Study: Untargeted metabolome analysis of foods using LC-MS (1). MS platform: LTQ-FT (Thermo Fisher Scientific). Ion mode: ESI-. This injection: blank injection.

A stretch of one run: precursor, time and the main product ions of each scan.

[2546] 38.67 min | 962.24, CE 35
856.56 / 0.201
860.97 / 0.988
882.53 / 0.184
906.57 / 1.000
915.92 / 0.482
943.46 / 0.686
947.39 / 0.564
950.48 / 0.529
952.48 / 0.718

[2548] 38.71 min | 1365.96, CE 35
1206.43 / 0.616
1343.14 / 1.000

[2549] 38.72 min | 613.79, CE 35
523.81 / 1.000
524.73 / 0.099
559.47 / 0.950
565.87 / 0.335
567.92 / 0.745
570.96 / 0.546
577.71 / 0.592
582.75 / 0.809
591.89 / 0.571
594.52 / 0.086
596.19 / 0.993
600.17 / 0.209
607.14 / 0.524
613.69 / 0.520

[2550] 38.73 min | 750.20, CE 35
487.98 / 0.072
598.53 / 0.101
605.23 / 0.201
618.85 / 0.188
675.96 / 0.467
695.10 / 0.828
697.50 / 0.541
703.90 / 0.180
704.81 / 0.180
706.09 / 0.161
718.71 / 0.261
732.37 / 1.000

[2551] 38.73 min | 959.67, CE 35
852.02 / 0.131
887.90 / 1.000
915.50 / 0.440
921.26 / 0.281
941.10 / 0.195

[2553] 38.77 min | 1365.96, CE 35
1315.85 / 1.000

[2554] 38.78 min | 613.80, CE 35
355.94 / 0.211
484.64 / 0.551
527.94 / 0.564
528.89 / 0.138
545.12 / 0.339
551.15 / 0.200
566.74 / 0.653
567.63 / 0.316
570.16 / 0.404
578.46 / 0.611
581.77 / 0.987
587.84 / 0.201
595.21 / 0.194
596.00 / 1.000
596.64 / 0.212
604.26 / 0.485

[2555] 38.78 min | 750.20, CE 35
658.70 / 0.193
678.72 / 1.000
686.68 / 0.590
706.63 / 0.476
732.61 / 0.426

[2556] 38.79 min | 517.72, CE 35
260.96 / 0.357
400.95 / 0.551
422.29 / 0.340
427.57 / 0.118
450.09 / 0.208
459.95 / 0.272
461.99 / 0.307
470.26 / 0.151
471.20 / 0.782
471.90 / 0.444
472.87 / 1.000
474.00 / 0.843
494.30 / 0.118
496.86 / 0.161
499.28 / 0.412
499.99 / 0.821
503.58 / 0.128
517.83 / 0.147

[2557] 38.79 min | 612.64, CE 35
450.22 / 0.159
521.73 / 0.103
524.46 / 0.094
533.68 / 0.215
557.54 / 0.079
559.22 / 0.135
566.11 / 0.260
567.00 / 0.244
567.79 / 0.110
568.81 / 0.240
576.96 / 0.017
588.90 / 0.134
592.90 / 0.027
594.82 / 1.000

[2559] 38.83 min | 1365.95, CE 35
1105.75 / 0.403
1205.61 / 0.327
1264.04 / 0.127
1279.16 / 0.588
1341.48 / 1.000

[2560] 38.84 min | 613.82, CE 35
304.05 / 0.120
317.27 / 0.082
371.43 / 0.100
443.78 / 0.296
481.79 / 0.216
497.61 / 0.091
510.68 / 0.102
546.14 / 0.308
550.98 / 0.147
567.51 / 1.000
591.33 / 0.570
598.56 / 0.118

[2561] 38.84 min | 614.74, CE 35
369.16 / 0.091
435.13 / 0.099
453.01 / 0.145
469.15 / 0.252
478.78 / 0.246
482.89 / 0.291
530.91 / 0.879
552.15 / 0.127
554.99 / 0.066
568.00 / 0.781
568.97 / 1.000
569.80 / 0.208
571.10 / 0.178
584.62 / 0.329
594.69 / 0.271
596.05 / 0.313
597.04 / 0.186
614.67 / 0.192

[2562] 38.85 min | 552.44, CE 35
422.13 / 0.173
459.09 / 0.181
462.02 / 0.059
465.13 / 0.133
466.49 / 0.479
471.90 / 0.152
505.66 / 1.000
506.94 / 0.420
508.13 / 0.328
509.03 / 0.282
523.26 / 0.201
529.83 / 0.394
533.67 / 0.495
534.50 / 0.902
543.21 / 0.330

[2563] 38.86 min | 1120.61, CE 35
889.92 / 0.332
1024.19 / 1.000
1070.63 / 0.400
1120.35 / 0.498

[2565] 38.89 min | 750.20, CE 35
680.71 / 0.380
691.88 / 0.266
703.88 / 0.640
704.62 / 0.536
706.55 / 0.161
715.93 / 0.829
720.70 / 0.094
732.42 / 1.000
735.59 / 0.525

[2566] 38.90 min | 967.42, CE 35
566.88 / 0.298
806.31 / 1.000
819.85 / 0.521
894.02 / 0.220
897.48 / 0.826
921.03 / 0.141
948.83 / 0.592
949.50 / 0.357
950.18 / 0.259

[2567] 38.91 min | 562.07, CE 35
359.13 / 0.181
415.04 / 0.578
416.78 / 0.287
462.09 / 0.086
471.06 / 0.521
494.39 / 0.227
495.05 / 0.334
498.45 / 0.201
499.89 / 0.276
501.93 / 0.310
516.06 / 0.324
516.81 / 0.711
519.90 / 0.139
533.98 / 0.160
543.54 / 0.191
544.83 / 0.297
545.62 / 1.000
553.45 / 0.814

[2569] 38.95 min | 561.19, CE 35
284.94 / 0.423
333.19 / 0.175
375.08 / 0.138
447.03 / 0.192
448.15 / 0.144
486.60 / 0.398
488.10 / 0.178
489.01 / 0.203
490.85 / 0.313
492.59 / 0.659
514.87 / 1.000
515.82 / 0.163
518.68 / 0.133
519.39 / 0.253
531.42 / 0.673
533.04 / 0.354
538.95 / 0.371
543.16 / 0.158

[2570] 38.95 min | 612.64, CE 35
421.03 / 0.051
478.17 / 0.070
522.04 / 0.114
527.04 / 0.525
565.78 / 0.464
566.82 / 1.000
568.95 / 0.296
571.15 / 0.328
584.40 / 0.102
589.15 / 0.448
591.48 / 0.228
595.09 / 0.308
602.53 / 0.664

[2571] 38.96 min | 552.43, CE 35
396.85 / 0.096
404.97 / 0.219
407.02 / 0.159
417.89 / 0.053
418.94 / 0.100
458.21 / 0.215
462.92 / 0.153
466.64 / 0.228
489.82 / 0.053
503.03 / 0.111
507.57 / 1.000
508.20 / 0.106
514.53 / 0.117
516.71 / 0.115
529.91 / 0.214
534.03 / 0.310
535.11 / 0.602
541.76 / 0.135

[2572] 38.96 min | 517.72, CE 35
260.87 / 0.354
326.96 / 0.141
369.23 / 0.123
373.18 / 0.376
420.05 / 0.330
424.87 / 0.296
428.94 / 0.150
443.14 / 1.000
471.86 / 0.482
473.14 / 0.490
473.90 / 0.272
488.97 / 0.230
498.89 / 0.292
499.91 / 0.541
502.16 / 0.141
508.42 / 0.796
517.95 / 0.097

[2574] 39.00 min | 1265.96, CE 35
1005.89 / 0.376
1105.70 / 1.000
1106.34 / 0.236
1211.73 / 0.037
1243.31 / 0.389
1256.64 / 0.208
1258.65 / 0.221

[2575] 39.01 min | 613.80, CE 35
448.94 / 0.132
480.33 / 0.411
489.38 / 0.276
523.87 / 0.130
550.01 / 1.000
565.94 / 0.204
567.24 / 0.810
568.08 / 0.317
569.08 / 0.134
570.15 / 0.109
575.48 / 0.155
578.26 / 0.349
582.00 / 0.348
591.72 / 0.233
595.79 / 0.615
597.01 / 0.295
604.85 / 0.211
605.52 / 0.122

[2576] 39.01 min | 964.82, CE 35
396.54 / 0.484
577.62 / 0.243
826.82 / 1.000
900.78 / 0.393
928.00 / 0.323
941.65 / 0.277
946.70 / 0.112
956.34 / 0.309

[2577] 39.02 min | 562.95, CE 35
377.12 / 0.357
443.22 / 0.765
491.87 / 0.300
494.84 / 0.546
501.51 / 0.127
517.05 / 0.981
517.75 / 1.000
521.75 / 0.708
527.44 / 0.964
539.22 / 0.249
545.14 / 0.740
545.85 / 0.246

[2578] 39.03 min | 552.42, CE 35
407.03 / 0.176
416.92 / 0.283
464.04 / 0.235
467.89 / 0.762
478.14 / 0.432
483.71 / 0.191
489.70 / 0.157
491.08 / 0.228
506.40 / 0.193
507.77 / 0.528
509.79 / 0.475
514.04 / 0.278
529.02 / 0.102
532.15 / 0.081
534.27 / 0.271
535.30 / 1.000
543.57 / 0.340

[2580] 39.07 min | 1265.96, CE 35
1005.74 / 0.016
1106.03 / 1.000
1246.63 / 0.116

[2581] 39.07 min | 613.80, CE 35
305.14 / 0.436
357.35 / 0.292
372.34 / 0.729
520.71 / 0.395
540.80 / 0.490
544.04 / 0.199
545.02 / 0.435
546.99 / 0.138
553.93 / 0.389
565.86 / 0.214
568.36 / 0.220
569.36 / 0.204
590.80 / 0.276
591.53 / 0.343
595.93 / 1.000
604.92 / 0.839

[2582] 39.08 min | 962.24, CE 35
848.71 / 0.213
861.10 / 0.414
916.45 / 1.000
938.72 / 0.114
943.72 / 0.474
